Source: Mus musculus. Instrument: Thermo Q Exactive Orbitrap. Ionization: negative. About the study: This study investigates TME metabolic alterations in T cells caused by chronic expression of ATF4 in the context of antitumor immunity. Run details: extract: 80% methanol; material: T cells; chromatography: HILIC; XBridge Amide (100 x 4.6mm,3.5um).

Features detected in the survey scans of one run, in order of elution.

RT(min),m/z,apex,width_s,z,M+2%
20.43,112.0404,9.8e4,239,-,-
20.43,174.9538,2.6e4,32,-,-
20.43,292.9234,2.1e4,23,-,-
20.49,88.9374,1.1e5,23,-,-
20.49,119.0409,2.3e4,9,-,-
20.52,89.0475,1.5e5,9,-,-
20.55,129.0511,5.7e4,57,-,-
20.58,89.1129,2.9e5,26,-,-
20.58,88.9362,1.9e5,16,-,-
20.58,119.1712,4.9e4,28,-,-
20.58,129.2098,4.3e4,32,-,-
20.61,129.0194,1.2e5,16,-,-
20.61,129.0607,6.0e4,356,-,-
20.64,130.0510,1.8e5,14,-,-
20.64,129.0952,2.7e4,61,-,-
20.64,131.1114,2.0e4,106,-,-
20.67,133.0755,4.0e4,299,-,-
20.70,116.0760,3.0e4,60,-,-
20.73,119.0007,2.3e4,51,-,-
20.79,89.0469,1.3e5,25,-,-
20.82,89.1132,1.4e5,11,-,-
20.85,119.0303,6.4e4,32,-,-
20.85,156.9838,2.1e4,32,-,-
20.87,129.0509,6.2e4,101,-,-
20.87,131.0664,4.8e4,37,-,-
20.87,116.0673,2.9e4,25,-,-
20.90,119.0305,5.8e4,39,-,-
20.93,89.0340,8.9e4,21,-,-
20.93,130.1039,2.1e4,62,-,-
20.93,241.1807,2.1e4,28,-,-
20.93,140.0717,2.1e4,39,-,-
20.96,131.0350,1.6e5,44,-,-
20.96,130.0510,1.5e5,19,-,-
20.99,89.0148,6.5e4,12,-,-
20.99,131.0840,3.6e4,26,-,-
21.02,130.0832,5.9e4,12,-,-
21.08,89.0018,1.2e5,18,-,-
21.08,118.9996,3.4e4,95,-,-
21.08,129.9329,3.0e4,66,-,-
21.08,116.0674,2.3e4,16,-,-
21.11,131.0665,4.6e4,71,-,-
21.11,85.0299,2.2e4,27,-,-
21.14,89.0471,1.1e5,16,-,-
21.14,131.0601,5.0e4,130,-,-
21.17,89.0344,5.1e4,28,-,-
21.20,89.1127,2.1e5,27,-,-
21.20,89.0024,1.3e5,37,-,-
21.20,89.0158,8.1e4,9,-,-
21.20,131.0840,3.2e4,23,-,-
21.20,119.0708,2.4e4,12,-,-
21.20,130.1282,2.2e4,12,-,-
21.20,119.0200,2.1e4,49,-,-
21.23,89.0223,2.7e5,34,-,-
21.23,119.0314,6.6e4,34,-,-
21.23,119.1711,5.4e4,35,-,-
21.23,131.0672,4.3e4,39,-,-
21.23,129.2095,3.9e4,35,-,-
21.26,89.1133,1.5e5,11,-,-
21.26,129.0194,9.3e4,32,-,-
21.26,89.0015,9.3e4,27,-,-
21.26,89.0152,7.0e4,30,-,-
21.32,88.9361,1.4e5,16,-,-
21.32,119.0304,7.4e4,57,-,-
21.32,119.0253,2.0e4,83,-,-
21.47,89.0276,2.1e5,21,-,-
21.47,130.0510,1.3e5,50,-,-
21.47,89.0474,1.1e5,12,-,-
21.47,89.0149,4.5e4,21,-,-
21.47,129.0952,2.3e4,57,-,-
21.50,119.0706,2.9e4,12,-,-
21.52,88.9369,9.2e4,9,-,-
21.52,129.0194,8.2e4,20,-,-
21.52,89.1136,6.0e4,20,-,-
21.55,89.0336,8.5e4,7,-,-
21.55,90.0307,2.2e4,21,-,-
21.58,119.0423,2.1e4,18,-,-
21.64,88.9361,1.5e5,11,-,-
21.64,129.9310,3.5e4,18,-,-
21.64,128.9012,3.0e4,12,-,-
21.64,130.9132,2.5e4,12,-,-
21.64,116.0680,2.4e4,14,-,-
21.67,89.0340,5.5e4,25,-,-
21.67,118.8980,5.0e4,11,-,-
21.73,89.1127,2.0e5,12,-,-
21.73,119.1711,6.5e4,12,-,-
21.73,130.2429,4.9e4,12,-,-
21.73,129.2095,4.2e4,12,-,-
21.73,131.2287,3.3e4,12,-,-
21.76,92.0346,3.6e5,18,-,-
21.76,60.0185,4.2e4,7,-,-
21.76,131.0840,3.1e4,20,-,-
21.85,89.0221,2.5e5,34,-,-
21.85,119.0306,7.8e4,32,-,-
21.85,89.0154,4.5e4,28,-,-
21.85,119.0696,3.6e4,99,-,-
21.88,131.0671,4.1e4,21,-,-
21.91,89.1134,1.0e5,7,-,-
21.91,129.0194,8.0e4,18,-,-
21.91,129.0513,5.1e4,38,-,-
21.94,89.0342,4.7e4,25,-,-
